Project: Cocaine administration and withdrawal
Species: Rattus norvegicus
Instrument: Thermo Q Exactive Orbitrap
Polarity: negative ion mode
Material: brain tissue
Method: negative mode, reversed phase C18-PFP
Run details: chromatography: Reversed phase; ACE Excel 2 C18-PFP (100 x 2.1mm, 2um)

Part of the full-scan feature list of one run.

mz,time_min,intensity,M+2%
866.2,6.20,1.3e4,-
795.7,6.20,8.5e3,-
618.9,6.20,8.3e3,-
628.5,6.20,7.8e3,-
353.4,6.20,7.5e3,-
977.2,6.20,6.7e3,-
668.1,6.20,6.3e3,-
367.4,6.20,5.7e3,-
792.7,6.21,2.9e4,-
863.7,6.21,2.2e4,-
791.6,6.21,1.7e4,-
738.6,6.21,1.7e4,-
881.0,6.21,1.4e4,-
917.7,6.21,1.0e4,-
827.6,6.21,9.5e3,-
769.4,6.21,9.1e3,-
870.5,6.21,7.7e3,-
808.1,6.21,7.4e3,-
637.5,6.21,6.3e3,-
773.9,6.21,6.0e3,-
796.3,6.21,5.9e3,-
980.9,6.21,2.8e4,-
903.2,6.21,2.7e4,-
441.3,6.21,2.2e4,-
752.9,6.21,2.0e4,-
896.0,6.21,1.5e4,-
899.0,6.21,1.5e4,-
730.6,6.21,1.3e4,-
879.8,6.21,1.2e4,-
818.0,6.21,1.1e4,-
991.4,6.21,1.1e4,-
854.8,6.21,8.9e3,-
937.5,6.21,8.7e3,-
969.0,6.21,8.6e3,-
751.9,6.21,7.7e3,-
624.6,6.21,6.6e3,-
676.5,6.21,6.4e3,-
847.5,6.21,6.4e3,-
898.1,6.22,3.5e4,-
842.2,6.22,2.6e4,-
770.3,6.22,2.3e4,-
972.8,6.22,1.9e4,-
739.6,6.22,1.4e4,-
867.2,6.22,1.2e4,-
814.9,6.22,9.7e3,-
945.5,6.22,9.6e3,-
918.2,6.22,9.1e3,-
995.3,6.22,8.5e3,-
315.2,6.22,6.4e3,-
998.5,6.22,6.1e3,-
862.4,6.23,2.5e4,-
958.6,6.23,2.5e4,-
810.0,6.23,2.0e4,-
856.2,6.23,1.5e4,-
793.7,6.23,1.4e4,-
425.3,6.23,1.4e4,-
950.3,6.23,1.2e4,-
837.6,6.23,1.1e4,-
964.7,6.23,9.6e3,-
957.1,6.23,9.5e3,-
748.6,6.23,6.4e3,-
806.9,6.23,6.4e3,-
853.3,6.23,5.9e3,-
712.4,6.23,5.9e3,-
756.8,6.23,5.7e3,-
770.8,6.24,2.8e4,-
886.6,6.24,2.4e4,-
771.8,6.24,2.3e4,-
939.5,6.24,2.2e4,-
834.6,6.24,2.1e4,-
859.8,6.24,1.2e4,-
927.5,6.24,1.1e4,-
632.0,6.24,8.2e3,-
849.8,6.24,7.8e3,-
766.7,6.24,7.7e3,-
944.1,6.24,7.4e3,-
953.3,6.24,7.1e3,-
881.7,6.24,7.0e3,-
848.7,6.24,6.8e3,-
896.5,6.25,3.0e4,-
398.8,6.25,3.0e4,-
980.4,6.25,2.6e4,-
372.8,6.25,1.9e4,-
915.3,6.25,1.8e4,-
957.5,6.25,1.7e4,-
882.8,6.25,1.6e4,-
994.7,6.25,1.4e4,-
282.3,6.25,1.3e4,-
900.1,6.25,1.3e4,-
909.7,6.25,1.3e4,-
977.8,6.25,1.2e4,-
933.4,6.25,1.2e4,-
815.3,6.25,1.1e4,-
964.1,6.25,9.3e3,-
925.6,6.25,9.0e3,-
951.0,6.25,8.7e3,-
784.6,6.25,8.4e3,-
844.9,6.25,8.3e3,-
906.5,6.25,8.2e3,-
983.4,6.25,7.8e3,-
657.8,6.25,6.6e3,-
322.4,6.25,6.2e3,-
354.9,6.25,2.3e4,-
979.9,6.25,1.9e4,-
986.0,6.25,1.2e4,-
949.4,6.25,1.2e4,-
985.3,6.25,1.1e4,-
992.6,6.25,1.1e4,-
392.8,6.25,1.0e4,-
813.8,6.25,1.0e4,-
971.1,6.25,7.7e3,-
907.4,6.25,7.6e3,-
922.3,6.25,7.1e3,-
751.0,6.25,6.1e3,-
356.1,6.26,1.3e4,-
996.8,6.26,1.2e4,-
911.9,6.26,1.2e4,-
982.8,6.26,1.1e4,-
908.5,6.26,9.8e3,-
355.1,6.26,9.5e3,-
961.9,6.26,8.9e3,-
946.5,6.26,8.8e3,-
955.6,6.26,8.2e3,-
206.8,6.26,7.6e3,-
932.4,6.26,6.9e3,-
264.4,6.26,5.7e3,-
370.8,6.27,1.5e4,-
439.9,6.27,9.5e3,-
454.6,6.27,8.9e3,-
729.6,6.27,7.3e3,-
764.8,6.27,6.1e3,-
484.7,6.27,3.2e4,-
440.6,6.27,2.6e4,-
250.7,6.27,2.5e4,-
272.8,6.27,1.9e4,-
506.9,6.27,1.8e4,-
824.8,6.27,1.5e4,-
612.9,6.27,1.2e4,-
167.0,6.27,1.2e4,-
189.0,6.27,8.7e3,-
389.8,6.27,8.6e3,-
707.6,6.27,8.1e3,-
498.6,6.27,7.3e3,-
101.0,6.28,1.7e4,-
378.7,6.28,1.5e4,-
264.8,6.28,9.9e3,-
286.8,6.28,8.6e3,-
436.9,6.28,8.2e3,-
418.9,6.28,6.3e3,-
500.7,6.28,5.9e3,-
568.5,6.28,5.9e3,-
431.6,6.28,5.6e3,-
144.9,6.29,1.9e4,-
185.0,6.29,1.7e4,-
612.8,6.29,1.1e4,-
356.7,6.30,2.7e4,-
416.9,6.30,6.0e3,-
228.9,6.31,1.5e4,-
350.7,6.35,8.4e3,-
267.0,6.35,5.9e3,-
